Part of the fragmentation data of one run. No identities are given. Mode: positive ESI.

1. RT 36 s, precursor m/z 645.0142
358.9606 (417), 362.9901 (477), 392.9755 (537), 460.9532 (358), 535.4070 (402), 599.4693 (775), 602.0227 (373), 607.0341 (432), 612.2023 (373), 645.0137 (999)

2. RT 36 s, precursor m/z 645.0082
174.9786 (999), 245.1164 (882), 331.0758 (588), 366.9227 (588), 443.0111 (588), 512.8900 (705), 530.9313 (500), 539.6575 (617), 546.8073 (588), 630.2734 (823)

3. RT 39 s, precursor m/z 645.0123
181.0363 (310), 218.9763 (408), 380.8295 (338), 478.9109 (352), 540.0109 (338), 564.8236 (338), 596.1048 (422), 625.7993 (324), 642.0017 (479), 645.0095 (999)

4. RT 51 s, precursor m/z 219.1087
105.0122 (296), 118.9246 (308), 174.0465 (197), 177.0177 (296), 181.0614 (234), 185.0146 (382), 186.0095 (333), 194.9409 (247), 217.1033 (493), 219.1083 (999)

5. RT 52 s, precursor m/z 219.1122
84.9585 (180), 154.9300 (225), 159.0779 (180), 176.9287 (233), 186.9373 (210), 189.9555 (203), 194.9463 (180), 214.0941 (345), 217.1051 (999), 219.1086 (616)

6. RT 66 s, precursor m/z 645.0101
83.0233 (694), 194.8616 (448), 243.0003 (428), 255.9782 (591), 473.8739 (755), 539.0554 (571), 598.2870 (490), 638.4758 (591), 641.5256 (673), 645.0143 (999)

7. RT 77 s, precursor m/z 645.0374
209.0247 (634), 292.0262 (829), 401.8574 (999), 410.8251 (561), 425.9949 (634), 517.7308 (536), 535.0002 (756), 544.0091 (536), 559.9864 (439), 642.0017 (780)

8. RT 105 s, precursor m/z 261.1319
86.0957 (57), 97.0623 (76), 132.0975 (52), 192.0199 (40), 194.9384 (80), 215.9201 (57), 239.0132 (40), 239.8846 (36), 259.1151 (38), 261.1301 (999)

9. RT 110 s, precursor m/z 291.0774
129.0518 (90), 163.0309 (100), 205.0423 (93), 207.0658 (111), 226.1068 (93), 230.9594 (114), 231.0809 (93), 249.0675 (111), 265.1008 (156), 289.0909 (999)

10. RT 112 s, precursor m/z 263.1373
83.0493 (27), 123.0265 (21), 136.9277 (24), 157.0142 (19), 167.0514 (17), 179.0698 (24), 233.9173 (22), 247.0550 (17), 261.1318 (999), 263.1359 (299)

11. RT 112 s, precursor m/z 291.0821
128.9591 (71), 133.0152 (62), 171.1358 (62), 177.0452 (266), 187.0087 (79), 203.0581 (147), 221.0747 (76), 232.0896 (108), 284.9106 (62), 289.0908 (999)

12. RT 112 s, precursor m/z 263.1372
84.9621 (31), 142.0987 (33), 164.9241 (32), 175.0576 (22), 193.0668 (25), 237.0667 (30), 239.0872 (26), 256.9381 (30), 261.1304 (999), 263.1344 (324)

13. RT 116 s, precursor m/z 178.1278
91.0579 (999), 119.0476 (912), 128.9531 (298), 156.0188 (631), 158.9686 (456), 166.9964 (649)

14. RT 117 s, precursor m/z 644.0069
183.0228 (115), 245.8690 (103), 318.3907 (112), 476.9444 (91), 501.1197 (106), 521.6143 (109), 527.0860 (85), 527.3807 (85), 547.6155 (87), 644.0109 (999)

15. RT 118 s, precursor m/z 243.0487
89.0592 (426), 141.0273 (592), 171.9250 (370), 174.9256 (370), 225.1248 (296), 243.0494 (999)

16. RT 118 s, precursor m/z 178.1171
114.9679 (436), 119.0349 (381), 119.0501 (999), 120.0504 (672), 153.9543 (654), 154.9390 (672), 166.9898 (581)

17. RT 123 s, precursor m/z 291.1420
173.1801 (53), 179.0813 (44), 183.1647 (53), 196.9615 (53), 212.9821 (60), 221.0359 (53), 259.1158 (217), 268.8911 (88), 273.0724 (58), 291.1436 (999)

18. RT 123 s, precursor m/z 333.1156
131.0477 (116), 150.0665 (104), 209.8472 (76), 227.1938 (73), 256.8561 (88), 261.8777 (76), 289.0920 (158), 297.3623 (113), 317.1144 (149), 333.1120 (999)

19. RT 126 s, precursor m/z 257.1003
140.0663 (58), 150.9756 (97), 171.0035 (84), 185.0090 (65), 232.8960 (81), 234.0373 (101), 236.8882 (52), 257.0995 (999)

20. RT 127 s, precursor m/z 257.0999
135.1202 (20), 198.0391 (39), 222.0096 (31), 234.9258 (38), 234.9672 (40), 235.0421 (25), 239.1544 (57), 243.9625 (35), 257.0996 (999)

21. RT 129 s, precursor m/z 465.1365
145.0527 (71), 225.0090 (64), 251.0312 (71), 261.1321 (102), 343.0728 (71), 430.4775 (69), 439.8925 (90), 445.1700 (90), 463.0537 (69), 465.1430 (999)

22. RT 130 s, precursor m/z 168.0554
79.0541 (96), 84.9609 (313), 102.9727 (119), 139.0513 (174), 144.0004 (139), 148.0562 (177), 150.9901 (104), 155.0503 (113), 162.0082 (139), 168.0567 (999)

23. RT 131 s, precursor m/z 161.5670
100.9938 (126), 120.0089 (118), 126.0437 (730), 135.0511 (170), 138.0450 (229), 139.0527 (983), 139.9821 (118), 145.0176 (186), 148.0575 (999), 157.1450 (186)

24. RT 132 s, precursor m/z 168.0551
125.9871 (41), 126.0446 (144), 139.0518 (162), 146.0405 (51), 148.0554 (72), 150.0537 (33), 160.0620 (37), 162.0069 (49), 163.0286 (30), 168.0546 (999)

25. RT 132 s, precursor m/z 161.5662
100.9899 (149), 113.0318 (112), 116.9635 (81), 139.0492 (999), 145.0189 (121), 146.0239 (81), 148.0051 (121), 148.0569 (285)

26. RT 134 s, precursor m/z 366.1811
161.0107 (32), 183.8295 (41), 233.0698 (30), 308.0116 (33), 312.9872 (32), 328.9895 (32), 347.1672 (999), 348.1773 (210), 349.1731 (101), 366.1823 (328)

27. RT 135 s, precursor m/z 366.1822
259.0916 (66), 265.0553 (48), 320.0975 (40), 340.2161 (52), 345.0380 (46), 347.0956 (64), 347.1657 (999), 348.1681 (112), 360.2539 (56), 366.1825 (576)

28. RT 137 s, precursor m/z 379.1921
262.0958 (88), 300.9904 (85), 303.1425 (92), 334.0116 (74), 353.8669 (83), 361.1437 (211), 362.1505 (108), 377.1409 (295), 377.1922 (126), 379.1951 (999)

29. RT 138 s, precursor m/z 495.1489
119.0714 (41), 133.0923 (56), 159.0483 (41), 213.0585 (43), 217.0941 (46), 327.1020 (42), 375.1989 (77), 448.1091 (42), 475.0693 (46), 495.1514 (999)

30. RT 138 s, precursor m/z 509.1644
127.0377 (70), 142.0643 (84), 143.0369 (184), 168.9961 (95), 259.1839 (89), 283.1178 (92), 341.2401 (76), 414.1511 (97), 429.1588 (81), 509.1686 (999)

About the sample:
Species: Homo sapiens
MS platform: maXis impact HD
Study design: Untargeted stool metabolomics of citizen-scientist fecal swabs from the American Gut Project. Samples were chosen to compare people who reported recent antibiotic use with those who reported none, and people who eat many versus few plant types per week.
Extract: 90% ethanol-water
Method: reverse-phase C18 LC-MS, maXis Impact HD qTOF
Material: stool (fecal swab)
Dataset: American Gut Phase 1 - Metabolomics
